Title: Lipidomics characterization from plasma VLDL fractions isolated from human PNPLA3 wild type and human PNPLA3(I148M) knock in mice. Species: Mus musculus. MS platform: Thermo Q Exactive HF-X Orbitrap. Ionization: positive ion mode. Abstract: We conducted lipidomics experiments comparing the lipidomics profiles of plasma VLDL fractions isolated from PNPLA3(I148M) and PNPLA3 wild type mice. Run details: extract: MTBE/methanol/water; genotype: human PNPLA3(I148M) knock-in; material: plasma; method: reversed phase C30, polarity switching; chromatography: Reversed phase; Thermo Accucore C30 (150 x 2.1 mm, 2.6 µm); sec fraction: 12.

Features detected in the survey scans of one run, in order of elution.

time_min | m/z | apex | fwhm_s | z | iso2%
22.49 | 770.6896 | 3.2e5 | 58 | - | -
22.49 | 761.6710 | 2.7e5 | 60 | - | -
22.49 | 769.6923 | 2.0e5 | 17 | - | -
22.49 | 408.3323 | 1.6e5 | 18 | - | -
22.49 | 258.1561 | 1.6e5 | 24 | - | -
22.49 | 255.2179 | 1.6e5 | 10 | - | -
22.49 | 325.2597 | 1.5e5 | 27 | - | -
22.49 | 368.3158 | 1.5e5 | 7 | - | -
22.49 | 364.3053 | 1.3e5 | 7 | - | -
22.51 | 272.1548 | 3.5e5 | 91 | - | -
22.51 | 759.6733 | 3.4e5 | 91 | - | -
22.51 | 814.7148 | 2.6e5 | 82 | - | -
22.51 | 743.6778 | 2.2e5 | 86 | - | -
22.51 | 309.2033 | 1.7e5 | 18 | - | -
22.51 | 561.5724 | 1.7e5 | 20 | - | -
22.51 | 232.1655 | 1.6e5 | 7 | - | -
22.51 | 222.1713 | 1.3e5 | 5 | - | -
22.52 | 204.1240 | 1.8e5 | 16 | - | -
22.52 | 466.3765 | 1.6e5 | 26 | - | -
22.52 | 335.2189 | 1.4e5 | 20 | - | -
22.52 | 798.7207 | 1.4e5 | 19 | - | -
22.52 | 339.1777 | 1.4e5 | 18 | - | -
22.52 | 349.1979 | 1.2e5 | 9 | - | -
22.54 | 277.2021 | 1.4e5 | 18 | - | -
22.55 | 409.1983 | 2.4e5 | 64 | - | -
22.55 | 224.8690 | 1.8e5 | 32 | - | -
22.55 | 1154.1526 | 1.6e5 | 18 | 1 | -
22.55 | 230.1752 | 1.4e5 | 12 | - | -
22.55 | 323.1825 | 1.2e5 | 7 | - | -
22.55 | 689.6421 | 1.0e5 | 6 | - | -
22.57 | 725.6882 | 2.0e5 | 62 | - | -
22.57 | 345.1885 | 1.8e5 | 20 | - | -
22.58 | 938.8542 | 2.2e5 | 5 | 1 | -
22.58 | 1077.1627 | 1.2e5 | 7 | - | -
22.60 | 281.1221 | 3.3e5 | 130 | - | -
22.60 | 215.1755 | 2.2e5 | 82 | - | -
22.60 | 518.2600 | 1.8e5 | 82 | - | -
22.60 | 365.1922 | 1.6e5 | 17 | - | -
22.60 | 293.1723 | 1.5e5 | 9 | - | -
22.60 | 241.1547 | 1.2e5 | 9 | - | -
